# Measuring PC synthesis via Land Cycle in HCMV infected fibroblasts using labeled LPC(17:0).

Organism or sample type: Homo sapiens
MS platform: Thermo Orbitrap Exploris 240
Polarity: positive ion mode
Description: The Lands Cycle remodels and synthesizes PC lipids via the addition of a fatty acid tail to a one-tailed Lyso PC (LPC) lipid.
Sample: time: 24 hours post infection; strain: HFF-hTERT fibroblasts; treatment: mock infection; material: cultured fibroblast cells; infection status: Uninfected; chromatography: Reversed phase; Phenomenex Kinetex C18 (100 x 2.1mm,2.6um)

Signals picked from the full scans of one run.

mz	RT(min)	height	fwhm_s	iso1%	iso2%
837.1911	2.13	1.5e5	13	-	-
482.3283	2.13	1.5e5	11	-	-
205.1224	2.13	1.4e5	9	-	-
375.0962	2.13	1.3e5	9	-	-
418.2586	2.13	1.2e5	9	-	-
355.0700	2.13	1.1e5	8	-	-
436.2694	2.13	1.1e5	6	-	-
433.2193	2.13	1.1e5	6	-	-
373.0918	2.13	1.0e5	3	-	-
834.2393	2.14	1.6e5	15	-	-
221.1172	2.14	1.4e5	14	-	-
309.1312	2.14	9.6e4	4	-	-
463.2473	2.15	1.2e5	8	-	-
487.2154	2.16	2.7e5	13	-	-
835.1843	2.17	9.2e5	10	50	-
1040.2814	2.18	5.6e5	24	-	-
472.1960	2.18	1.2e5	10	-	-
424.0509	2.18	8.7e4	5	-	-
404.1242	2.19	8.1e5	26	-	-
559.4245	2.19	6.5e5	26	-	-
341.0656	2.19	5.5e5	24	-	-
708.2647	2.19	1.8e5	8	-	-
1232.3241	2.20	3.0e5	11	-	-
687.2018	2.20	2.2e5	11	-	-
338.2666	2.21	4.5e5	24	-	-
423.0476	2.21	4.2e5	16	-	-
409.0795	2.21	4.1e5	14	-	-
370.2952	2.21	1.9e5	5	-	-
441.2247	2.21	1.8e5	12	-	-
806.2193	2.21	1.3e5	4	-	-
358.2013	2.22	2.4e5	16	-	-
343.2954	2.22	1.7e5	9	-	-
1072.2563	2.22	1.6e5	3	-	-
486.2122	2.23	8.4e5	13	-	-
645.1484	2.24	5.3e5	14	-	-
469.0441	2.24	3.0e5	7	-	-
205.1223	2.24	1.4e5	4	-	-
618.4692	2.25	1.5e5	8	-	-
373.0919	2.25	9.3e4	5	-	-
280.2633	2.26	1.9e5	11	-	-
875.2583	2.28	3.5e5	10	-	-
687.1686	2.28	2.2e5	7	-	-
1039.3929	2.28	1.8e5	4	-	-
715.0328	2.28	1.6e5	7	-	-
722.2804	2.29	6.5e5	12	58	-
249.1825	2.29	5.4e5	12	-	-
304.3000	2.29	2.3e5	17	-	-
436.2694	2.29	1.5e5	7	-	-
388.1001	2.30	2.1e5	15	-	-
359.0758	2.30	1.5e5	4	-	-
488.1913	2.31	6.8e5	13	-	-
759.2223	2.31	4.1e5	7	-	-
296.2584	2.31	3.2e5	10	-	-
995.3664	2.32	9.5e5	11	46	-
658.0780	2.32	5.9e5	41	-	-
307.2480	2.32	4.2e5	19	-	-
416.2909	2.32	2.4e5	9	-	-
298.2740	2.34	7.1e5	17	-	-
659.0713	2.34	5.4e5	41	-	-
719.0441	2.34	4.5e5	36	-	-
210.1933	2.34	3.9e5	30	-	-
1188.2972	2.34	3.6e5	28	-	-
471.1646	2.35	8.5e5	10	-	-
311.1296	2.35	4.2e5	15	-	-
617.0896	2.35	2.4e5	9	-	-
659.1161	2.35	2.4e5	6	-	-
314.2687	2.35	1.9e5	5	-	-
1214.3128	2.36	8.8e5	6	73	-
427.1386	2.36	7.7e5	19	-	-
904.2712	2.37	5.7e5	8	-	-
468.3319	2.37	2.6e5	9	-	-
623.1659	2.38	6.3e5	25	-	-
675.5084	2.38	5.4e5	19	-	-
684.0935	2.38	3.8e5	7	-	-
637.2107	2.38	3.7e5	40	-	-
1174.2976	2.38	2.9e5	4	-	-
1192.2177	2.39	3.7e5	8	-	-
602.1238	2.40	6.8e5	26	-	-
483.2921	2.40	4.4e5	9	-	-
760.2211	2.41	4.9e5	14	-	-
665.2422	2.41	4.3e5	12	-	-
997.2580	2.41	4.0e5	5	-	-
444.1652	2.42	9.6e5	21	-	-
1237.2110	2.42	8.2e5	23	55	-
1260.2199	2.42	4.5e5	23	-	-
296.2583	2.42	3.9e5	19	-	-
474.1475	2.42	3.0e5	9	-	-
444.2405	2.43	4.0e5	7	-	-
367.2380	2.43	3.9e5	11	-	-
651.0569	2.43	3.6e5	24	-	-
1220.2723	2.44	8.6e5	24	56	-
1179.2540	2.44	4.1e5	26	-	-
207.0651	2.45	3.1e5	3	-	-
729.0734	2.46	6.6e5	33	45	-
533.1441	2.46	3.6e5	23	-	-
1305.2017	2.46	3.1e5	4	-	-
650.2226	2.46	2.9e5	4	-	-
379.2481	2.46	2.8e5	6	-	-
600.1389	2.46	2.3e5	7	-	-
874.2551	2.47	7.2e5	31	51	-
